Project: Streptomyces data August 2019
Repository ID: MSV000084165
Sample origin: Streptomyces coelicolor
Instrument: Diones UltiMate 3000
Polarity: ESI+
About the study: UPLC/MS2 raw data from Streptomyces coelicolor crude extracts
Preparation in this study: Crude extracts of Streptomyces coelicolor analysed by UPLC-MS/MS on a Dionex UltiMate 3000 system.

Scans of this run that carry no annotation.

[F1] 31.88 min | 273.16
Product m/z: 69.071,130.065,146.060,188.071,214.123,217.098,256.133
norm. int.: 261,79,188,304,177,123,1000

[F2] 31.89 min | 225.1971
Product m/z: 57.071,71.087,85.102,100.113,225.196
norm. int.: 124,65,35,269,1000

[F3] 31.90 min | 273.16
Product m/z: 69.071,130.065,143.073,144.081,146.060,188.071,200.071,214.123,217.098,256.133
norm. int.: 260,80,33,42,198,310,45,169,122,1000

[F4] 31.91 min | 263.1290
Product m/z: 199.113,203.108,209.097,217.087,217.124,227.107,245.117
norm. int.: 39,87,34,37,125,218,1000

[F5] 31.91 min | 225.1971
Product m/z: 57.071,59.070,71.086,85.102,100.113,104.141,143.118,225.196
norm. int.: 144,27,65,41,338,28,54,1000

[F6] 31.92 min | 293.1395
Product m/z: 121.102,163.112,181.050,191.107,209.117,227.128,233.118,251.127,275.128,293.138
norm. int.: 52,43,125,86,240,1000,39,178,39,120

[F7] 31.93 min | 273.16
Product m/z: 69.071,130.065,146.060,188.071,214.123,217.098,256.133
norm. int.: 278,92,215,346,171,106,1000

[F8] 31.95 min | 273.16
Product m/z: 69.071,130.066,144.081,146.060,188.071,214.123,217.097,256.133
norm. int.: 239,85,55,196,357,138,110,1000

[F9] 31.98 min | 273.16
Product m/z: 69.071,130.066,146.060,188.071,205.097,214.123,217.097,256.134
norm. int.: 286,99,228,326,31,215,149,1000

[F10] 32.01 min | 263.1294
Product m/z: 217.087,217.123,227.107,245.117
norm. int.: 66,110,142,1000

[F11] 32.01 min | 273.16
Product m/z: 69.071,95.954,146.061,182.138,188.071,199.203,214.124,217.097,256.134
norm. int.: 316,31,179,41,322,36,175,50,1000

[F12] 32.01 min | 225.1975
Product m/z: 57.071,71.087,85.102,92.052,100.113,143.118,225.196
norm. int.: 124,156,52,28,353,35,1000

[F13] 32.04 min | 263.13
Product m/z: 185.097,199.112,210.762,217.123,227.108,235.876,245.117
norm. int.: 38,55,33,119,164,31,1000

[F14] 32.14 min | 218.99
Product m/z: 136.931,154.942,172.952,190.963
norm. int.: 70,197,1000,558

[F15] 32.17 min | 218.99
Product m/z: 63.062,137.101,154.942,172.953,187.218,190.963,213.036
norm. int.: 33,32,213,1000,38,686,32

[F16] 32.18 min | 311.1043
Product m/z: 174.055,194.045,221.107,249.103,293.092
norm. int.: 99,917,75,104,1000

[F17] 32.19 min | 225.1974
Product m/z: 57.071,58.024,71.087,83.087,100.113,143.119,210.983,225.196
norm. int.: 142,29,122,40,341,113,29,1000

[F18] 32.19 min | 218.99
Product m/z: 134.965,136.932,139.160,154.942,172.953,190.963
norm. int.: 40,65,42,232,1000,792

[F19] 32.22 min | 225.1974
Product m/z: 57.071,71.087,79.080,83.087,85.102,100.113,105.062,143.119,225.196
norm. int.: 149,129,33,30,38,277,29,40,1000

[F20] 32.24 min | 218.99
Product m/z: 120.018,127.892,136.932,154.941,172.953,190.963
norm. int.: 34,35,37,271,1000,603

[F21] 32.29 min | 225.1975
Product m/z: 57.071,71.086,85.102,100.113,114.901,143.118,225.196
norm. int.: 197,85,50,372,34,59,1000

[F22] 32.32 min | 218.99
Product m/z: 102.968,136.931,154.942,172.953,190.963,195.969
norm. int.: 31,49,263,1000,470,41

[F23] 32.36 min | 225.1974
Product m/z: 57.071,71.087,85.102,93.117,100.113,132.137,143.119,225.197
norm. int.: 160,143,46,31,316,30,42,1000

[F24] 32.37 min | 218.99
Product m/z: 109.029,111.100,127.039,136.931,154.942,172.953,190.963,195.969
norm. int.: 36,37,35,44,210,1000,586,59

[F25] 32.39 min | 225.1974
Product m/z: 57.071,71.087,83.087,85.102,100.113,101.933,143.118,225.196
norm. int.: 129,141,31,50,274,30,37,1000

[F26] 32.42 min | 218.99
Product m/z: 69.034,109.029,136.932,154.942,172.953,190.963,195.968
norm. int.: 48,73,48,245,1000,735,65

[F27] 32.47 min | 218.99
Product m/z: 109.030,136.933,146.938,154.943,172.953,190.964,195.970,216.204
norm. int.: 60,36,31,184,1000,469,41,30

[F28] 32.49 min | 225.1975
Product m/z: 57.071,71.087,85.102,97.091,100.113,143.118,225.196
norm. int.: 139,114,59,34,276,36,1000

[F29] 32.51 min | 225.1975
Product m/z: 57.071,71.086,85.102,100.113,225.196
norm. int.: 179,143,62,285,1000

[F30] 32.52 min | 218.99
Product m/z: 92.061,109.029,136.932,154.943,172.953,190.963,195.968
norm. int.: 33,40,71,212,1000,613,41

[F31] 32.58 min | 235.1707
Product m/z: 179.106,188.925,193.930,211.941,222.077,228.968,235.169
norm. int.: 94,86,162,498,77,86,1000

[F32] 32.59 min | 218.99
Product m/z: 68.094,109.029,154.942,172.952,190.963,195.969
norm. int.: 30,47,183,1000,615,51

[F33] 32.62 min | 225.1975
Product m/z: 57.071,71.086,83.086,85.102,92.042,100.113,143.119,171.014,225.196
norm. int.: 159,73,29,72,35,302,35,33,1000

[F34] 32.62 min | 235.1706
Product m/z: 54.967,96.099,99.102,149.096,179.107,193.930,199.109,211.941,235.169
norm. int.: 53,59,54,76,95,150,65,316,1000

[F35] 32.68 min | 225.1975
Product m/z: 57.071,62.896,71.087,85.102,100.113,143.119,225.196
norm. int.: 108,23,45,51,261,29,1000

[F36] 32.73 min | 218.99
Product m/z: 76.932,109.029,136.931,154.942,172.952,190.963,213.979
norm. int.: 30,55,57,214,1000,625,40

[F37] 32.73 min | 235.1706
Product m/z: 50.950,113.965,140.186,179.106,193.931,211.941,235.169
norm. int.: 49,61,64,76,255,379,1000

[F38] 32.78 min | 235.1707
Product m/z: 89.016,96.905,98.943,179.108,192.905,193.930,211.942,235.170
norm. int.: 64,71,63,86,71,120,395,1000

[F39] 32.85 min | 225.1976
Product m/z: 57.071,71.086,95.050,100.113,225.196
norm. int.: 151,142,32,320,1000

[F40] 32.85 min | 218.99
Product m/z: 50.978,74.080,109.029,154.942,172.952,190.963
norm. int.: 35,37,80,196,1000,716

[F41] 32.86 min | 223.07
Product m/z: 50.080,73.029,77.986,78.097,149.024,199.996
norm. int.: 194,338,242,205,1000,318

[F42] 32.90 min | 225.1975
Product m/z: 57.071,71.087,100.113,154.887,225.196
norm. int.: 175,153,264,33,1000

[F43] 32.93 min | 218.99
Product m/z: 69.034,109.029,127.039,154.942,172.953,190.963,195.968
norm. int.: 35,170,36,227,1000,616,66

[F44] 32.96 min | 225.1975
Product m/z: 57.071,71.087,85.102,95.061,100.113,121.066,140.886,143.118,168.094,225.196
norm. int.: 148,73,70,39,338,47,31,37,33,1000

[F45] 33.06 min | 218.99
Product m/z: 109.029,154.942,172.953,190.964,198.209,213.980
norm. int.: 67,163,1000,577,32,47

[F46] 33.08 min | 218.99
Product m/z: 87.008,100.090,109.029,142.028,154.942,172.953,178.223,179.954,181.825,190.963
norm. int.: 46,40,62,51,237,1000,35,42,34,711

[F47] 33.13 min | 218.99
Product m/z: 76.991,118.059,154.942,172.953,190.963,195.969
norm. int.: 32,35,197,1000,633,42

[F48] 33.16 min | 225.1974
Product m/z: 57.071,71.086,85.102,100.113,101.951,143.118,225.196
norm. int.: 185,71,36,274,40,39,1000

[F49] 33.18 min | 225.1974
Product m/z: 57.071,71.087,100.113,137.971,225.197
norm. int.: 128,111,358,35,1000

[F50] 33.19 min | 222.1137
Product m/z: 135.165,152.071,204.102,222.113
norm. int.: 51,217,320,1000

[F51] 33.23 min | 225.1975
Product m/z: 57.071,71.087,100.113,137.972,225.197
norm. int.: 68,66,292,38,1000

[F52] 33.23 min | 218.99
Product m/z: 109.028,119.047,119.849,154.942,172.953,190.963,195.848,195.968
norm. int.: 37,32,34,207,1000,656,32,48

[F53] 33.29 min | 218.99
Product m/z: 60.065,126.837,154.941,172.953,190.963,195.970
norm. int.: 32,39,268,1000,520,76

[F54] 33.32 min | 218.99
Product m/z: 109.029,154.942,169.830,172.952,190.963
norm. int.: 32,178,32,1000,635

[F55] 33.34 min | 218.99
Product m/z: 50.073,59.013,101.904,122.013,154.942,172.953,190.963,195.968
norm. int.: 33,38,37,41,257,1000,605,57

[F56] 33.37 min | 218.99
Product m/z: 71.949,86.060,114.016,117.085,136.932,154.942,172.953,190.963,195.968
norm. int.: 33,32,38,36,38,186,1000,610,62

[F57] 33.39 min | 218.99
Product m/z: 79.046,131.086,136.932,154.942,172.953,190.963,195.968,217.199
norm. int.: 41,34,41,182,1000,620,35,36

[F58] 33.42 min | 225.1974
Product m/z: 57.071,71.087,75.880,83.087,85.102,100.113,123.855,225.196
norm. int.: 62,148,30,40,71,319,32,1000

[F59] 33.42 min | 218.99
Product m/z: 154.942,172.953,190.964,202.227
norm. int.: 196,1000,556,32

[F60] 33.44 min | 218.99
Product m/z: 85.029,109.029,136.932,154.942,172.952,190.963
norm. int.: 37,38,43,221,1000,574
